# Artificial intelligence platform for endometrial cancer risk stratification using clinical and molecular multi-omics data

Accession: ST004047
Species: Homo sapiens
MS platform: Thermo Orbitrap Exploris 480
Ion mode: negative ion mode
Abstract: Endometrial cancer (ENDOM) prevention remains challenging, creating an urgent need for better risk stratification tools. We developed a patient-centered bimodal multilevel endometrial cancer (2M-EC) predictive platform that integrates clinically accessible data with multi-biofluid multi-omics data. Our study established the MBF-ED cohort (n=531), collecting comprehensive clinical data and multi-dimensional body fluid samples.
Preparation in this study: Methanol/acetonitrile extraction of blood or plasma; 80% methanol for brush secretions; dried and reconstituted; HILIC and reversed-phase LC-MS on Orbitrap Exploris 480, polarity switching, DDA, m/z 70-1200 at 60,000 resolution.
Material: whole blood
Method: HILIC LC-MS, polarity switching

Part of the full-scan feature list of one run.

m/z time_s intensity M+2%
862.004 406 7.3e6 -
780.000 406 6.3e6 -
891.024 406 3.6e6 -
1190.016 406 3.0e6 -
963.052 406 2.9e6 -
821.504 406 2.5e6 -
932.527 406 2.2e6 -
973.529 406 2.1e6 -
705.985 406 2.0e6 -
1069.016 406 2.0e6 -
225.024 406 1.9e6 -
1157.002 406 1.7e6 -
390.034 406 1.5e6 -
920.044 406 1.4e6 -
657.032 406 1.1e6 -
132.030 406 1.0e6 -
118.558 406 1.0e6 -
591.024 407 4.3e6 -
455.013 407 4.1e6 -
1002.048 407 3.3e6 -
862.505 407 2.4e6 -
733.012 407 1.9e6 -
1166.055 407 1.9e6 -
318.018 407 1.7e6 -
1043.551 407 1.6e6 -
922.973 407 1.6e6 -
1022.015 407 1.5e6 -
482.024 407 1.5e6 -
981.015 407 1.4e6 -
96.757 407 1.1e6 -
697.997 407 6.1e6 -
1108.013 407 4.2e6 -
1059.023 407 3.6e6 -
1096.032 407 3.4e6 -
850.022 407 3.2e6 -
701.022 407 2.7e6 -
1084.051 407 2.5e6 -
1137.032 407 2.5e6 -
1141.026 407 2.1e6 -
787.988 407 1.9e6 -
564.027 407 1.8e6 -
1079.494 407 1.5e6 -
783.025 407 1.3e6 -
209.004 407 1.3e6 -
1133.042 407 1.1e6 -
88.672 407 1.0e6 -
306.015 407 8.4e5 -
813.015 408 8.7e6 -
1026.009 408 6.0e6 -
977.020 408 4.0e6 -
537.016 408 3.8e6 -
619.019 408 3.7e6 -
88.561 408 3.6e6 -
1055.031 408 3.6e6 -
291.007 408 3.5e6 -
1037.991 408 3.2e6 -
236.015 408 2.7e6 -
1033.997 408 2.4e6 -
1055.532 408 2.3e6 -
70.449 408 2.2e6 -
698.499 408 2.2e6 -
97.673 408 2.2e6 -
1178.035 408 2.0e6 -
91.223 408 1.9e6 -
956.488 408 1.8e6 -
967.966 408 1.8e6 -
792.482 408 1.7e6 -
1063.018 408 1.6e6 -
106.784 408 1.6e6 -
1002.551 408 1.5e6 -
109.447 408 1.5e6 -
915.994 408 1.5e6 -
646.029 408 1.4e6 -
356.979 408 1.3e6 -
504.057 408 9.7e5 -
728.031 408 9.6e5 -
117.259 408 8.2e5 -
76.256 408 7.3e5 -
944.006 408 6.2e6 -
1090.972 408 4.8e6 -
973.029 408 4.4e6 -
932.026 408 3.6e6 -
944.508 408 3.2e6 -
1125.556 408 2.3e6 -
1014.531 408 2.2e6 -
1160.995 408 2.0e6 -
79.561 408 1.8e6 -
100.335 408 1.7e6 -
1190.517 408 1.6e6 -
891.526 408 1.6e6 -
885.963 408 1.4e6 -
673.027 408 1.3e6 -
155.032 408 1.0e6 -
115.896 408 8.1e5 -
141.024 409 7.3e6 -
1014.029 409 3.8e6 -
732.016 409 3.6e6 -
780.502 409 3.0e6 -
1149.517 409 2.9e6 -
739.500 409 2.8e6 -
809.021 409 2.8e6 -
874.486 409 2.6e6 -
1067.513 409 2.4e6 -
1108.515 409 2.3e6 -
131.083 409 2.1e6 -
1120.496 409 1.8e6 -
951.993 409 1.7e6 -
993.498 409 1.2e6 -
307.027 410 7.3e6 -
179.056 410 6.9e6 -
1172.974 410 3.9e6 -
1078.992 410 2.4e6 -
636.043 410 2.1e6 -
1096.533 410 1.9e6 -
657.498 410 1.6e6 -
388.046 410 1.2e6 -
903.507 410 2.9e6 -
985.508 410 2.7e6 -
833.484 410 1.9e6 -
174.088 410 1.9e6 -
242.080 410 1.6e6 -
668.977 410 1.5e6 -
420.097 410 1.3e6 -
758.965 410 1.3e6 -
137.759 410 6.7e5 -
1150.017 411 4.3e6 -
687.057 411 3.5e6 -
869.991 411 2.5e6 -
1119.993 411 2.2e6 -
768.020 411 1.7e6 -
73.000 411 1.6e6 -
1115.999 411 1.6e6 -
863.004 411 1.6e6 -
502.100 411 1.4e6 -
450.988 411 1.1e6 -
338.095 411 1.1e6 -
756.972 411 8.5e5 -
501.057 412 4.3e6 -
583.060 412 3.3e6 -
665.063 412 3.3e6 -
141.026 412 3.0e6 -
256.091 412 2.9e6 -
337.050 412 2.5e6 -
778.991 412 2.3e6 -
860.994 412 2.1e6 -
840.971 412 1.3e6 -
161.046 412 1.3e6 -
614.988 412 9.4e5 -
943.000 412 7.8e5 -
673.973 412 7.6e5 -
509.022 412 8.2e6 -
523.051 412 5.0e6 -
832.983 412 4.6e6 -
873.984 412 4.0e6 -
750.979 412 3.7e6 -
996.989 412 3.1e6 -
709.979 412 3.0e6 -
914.985 412 3.0e6 -
1026.512 412 3.0e6 -
493.993 412 2.3e6 -
305.005 412 2.2e6 -
762.960 412 1.5e6 -
1161.496 412 1.5e6 -
927.970 412 1.4e6 -
696.990 412 1.4e6 -
698.999 412 1.1e6 -
73.029 412 9.5e5 -
141.023 413 6.7e6 -
141.010 413 6.0e6 -
955.987 413 3.5e6 -
420.056 413 2.1e6 -
851.062 413 1.6e6 -
239.077 413 1.5e6 -
257.045 414 2.6e6 -
865.028 414 1.6e6 -
1029.034 414 1.4e6 -
1073.062 414 4.1e6 35
82.784 414 1.7e6 -
82.004 414 9.8e5 -
444.985 415 6.9e6 -
679.020 415 5.9e6 26
433.012 415 4.8e6 -
351.009 415 4.4e6 -
597.018 415 4.0e6 -
171.027 415 3.9e6 -
343.995 415 3.2e6 -
515.015 415 3.2e6 -
843.027 415 2.7e6 -
157.021 415 2.4e6 -
1155.063 415 1.9e6 -
130.087 415 1.4e6 -
611.041 415 1.3e6 -
435.010 415 1.1e6 -
403.018 415 8.6e5 -
991.058 416 7.9e6 23
283.029 416 6.7e6 16
365.032 416 6.5e6 -
775.061 416 6.4e6 46
1097.022 416 5.3e6 29
1179.025 416 3.7e6 -
761.023 416 3.4e6 38
73.673 416 3.2e6 -
687.008 416 2.4e6 -
847.988 416 2.4e6 -
529.038 416 2.3e6 -
289.029 416 2.2e6 -
1103.072 416 1.9e6 -
357.029 416 1.8e6 -
866.987 416 1.6e6 -
1127.039 416 1.6e6 -
440.999 416 1.5e6 -
925.030 416 1.2e6 -
959.014 416 1.2e6 -
918.512 416 1.2e6 -
521.035 416 1.1e6 -
877.509 416 1.1e6 -
1007.032 416 9.4e5 -
91.896 416 9.1e5 -
621.035 416 8.6e5 -
173.093 416 7.1e5 -
936.017 416 7.0e5 -
769.011 416 8.8e6 19
857.064 416 7.0e6 43
939.068 416 4.1e6 41
353.045 416 3.5e6 -
671.076 416 3.4e6 -
1021.069 416 2.7e6 38
1045.034 416 1.8e6 -
963.030 416 1.6e6 -
269.063 416 1.3e6 -
267.047 416 1.2e6 -
1112.997 416 1.0e6 -
685.041 416 1.0e6 -
947.033 416 1.0e6 -
214.049 416 9.8e5 -
605.006 416 9.7e5 -
291.083 416 9.6e5 -
970.995 416 9.5e5 -
482.026 416 7.9e5 -
73.784 416 7.5e5 -
1015.019 417 6.5e6 30
649.094 417 2.2e6 -
806.987 417 1.7e6 -
836.008 417 1.3e6 -
948.990 417 1.1e6 -
795.508 417 8.2e5 -
318.020 418 2.2e6 -
400.022 418 1.6e6 -
713.003 418 1.6e6 -
468.985 418 1.5e6 -
929.992 418 1.2e6 -
796.993 418 8.1e5 -
724.984 418 7.1e5 -
780.503 418 5.7e5 -
141.011 418 5.1e6 -
918.979 419 3.4e6 -
799.969 419 1.8e6 -
116.072 419 1.4e6 -
689.072 419 1.3e6 -
305.041 419 1.2e6 -
881.049 419 1.2e6 -
698.500 419 1.0e6 -
992.995 419 7.8e5 -
79.561 419 5.6e5 -
750.980 420 3.5e6 -
926.966 420 3.4e6 -
96.960 420 2.8e6 -
832.982 420 2.8e6 -
709.978 420 2.6e6 -
697.997 420 2.5e6 -
525.067 420 1.9e6 -
668.977 420 1.6e6 -
607.070 420 1.4e6 -
717.964 420 1.4e6 -
885.965 420 1.4e6 -
792.483 420 1.3e6 -
967.967 420 1.3e6 -
996.990 420 1.2e6 -
1082.987 420 1.2e6 -
874.486 420 1.2e6 -
739.501 420 1.2e6 -
510.025 420 1.2e6 -
771.074 420 1.1e6 -
1091.976 420 1.1e6 -
487.002 420 1.0e6 -
1009.973 420 8.9e5 -
714.955 420 8.9e5 -
942.997 420 8.5e5 -
428.022 420 8.5e5 -
755.976 420 8.0e5 -
814.018 420 7.8e5 -
910.992 420 7.5e5 -
657.498 420 7.3e5 -
1106.945 420 6.3e5 -
705.985 420 4.8e5 -
361.061 420 2.2e6 -
747.064 420 1.5e6 -
955.989 420 1.2e6 -
615.994 420 1.1e6 -
828.989 420 1.1e6 -
751.481 420 1.0e6 -
651.009 420 9.9e5 -
758.967 420 8.9e5 -
404.003 420 8.8e5 -
944.949 420 8.6e5 -
922.974 420 8.5e5 -
915.487 420 7.5e5 -
852.950 420 7.0e5 -
673.973 420 6.3e5 -
1032.930 420 6.3e5 -
236.015 420 5.1e5 -
155.032 420 4.8e5 -
419.053 421 5.9e6 -
279.057 421 3.9e6 -
501.057 421 3.7e6 23
583.061 421 2.1e6 -
665.063 421 1.9e6 28
674.978 421 1.3e6 -
833.485 421 1.0e6 -
756.979 421 1.0e6 -
850.966 421 9.6e5 -
1126.937 421 8.8e5 -
817.951 421 7.9e5 -
915.930 421 7.8e5 -
198.058 421 7.6e5 -
642.983 421 6.7e5 -
893.952 421 6.6e5 -
340.050 421 6.6e5 -
874.931 421 4.8e5 -
774.966 422 6.1e6 -
856.971 422 3.8e6 -
938.974 422 2.2e6 -
443.064 422 2.2e6 -
380.925 422 1.6e6 -
768.965 422 1.5e6 -
809.966 422 1.4e6 -
872.943 422 1.1e6 -
1044.936 422 1.1e6 -
962.933 422 1.0e6 -
715.981 422 8.2e5 -
421.051 422 7.7e5 -
404.944 422 7.7e5 -
787.988 422 7.5e5 -
346.019 422 7.3e5 -
853.028 422 7.2e5 -
954.948 422 7.0e5 -
1102.976 422 6.5e5 -
329.988 422 5.6e5 -
420.988 422 4.9e5 -
692.963 422 8.7e6 11
337.050 422 3.2e6 -
342.876 422 2.5e6 -
178.963 422 2.1e6 -
626.934 422 2.0e6 -
588.886 422 1.7e6 -
462.929 422 1.4e6 -
880.930 422 1.3e6 -
686.961 422 1.3e6 -
238.891 422 1.2e6 -
838.980 422 9.4e5 -
903.949 422 8.8e5 -
732.956 422 8.6e5 -
486.947 422 8.5e5 -
645.959 422 8.1e5 -
633.980 422 7.1e5 -
896.963 422 6.9e5 -
834.893 422 6.5e5 -
837.980 422 6.2e5 -
131.082 422 5.9e5 -
704.943 422 5.1e5 -
341.109 422 5.1e5 -
99.006 423 4.7e6 -
260.873 423 3.4e6 -
298.922 423 2.4e6 -
424.879 423 2.2e6 -
708.937 423 1.9e6 -
98.956 423 1.8e6 -
752.891 423 1.2e6 -
727.961 423 9.5e5 -
862.947 423 7.8e5 -
216.919 423 7.5e5 -
814.959 423 7.5e5 -
338.986 423 6.1e5 -
916.897 423 5.2e5 -
506.883 424 2.0e6 -
500.976 424 1.9e6 -
544.931 424 1.8e6 -
118.942 424 1.7e6 -
670.888 424 1.4e6 -
375.008 424 1.3e6 -
798.927 424 1.1e6 -
790.940 424 1.1e6 -
650.953 424 9.5e5 -
322.941 424 7.6e5 -
568.950 424 7.5e5 -
216.909 424 7.3e5 -
739.942 424 6.9e5 -
780.945 424 6.6e5 -
418.973 424 2.2e6 -
664.982 424 2.0e6 -
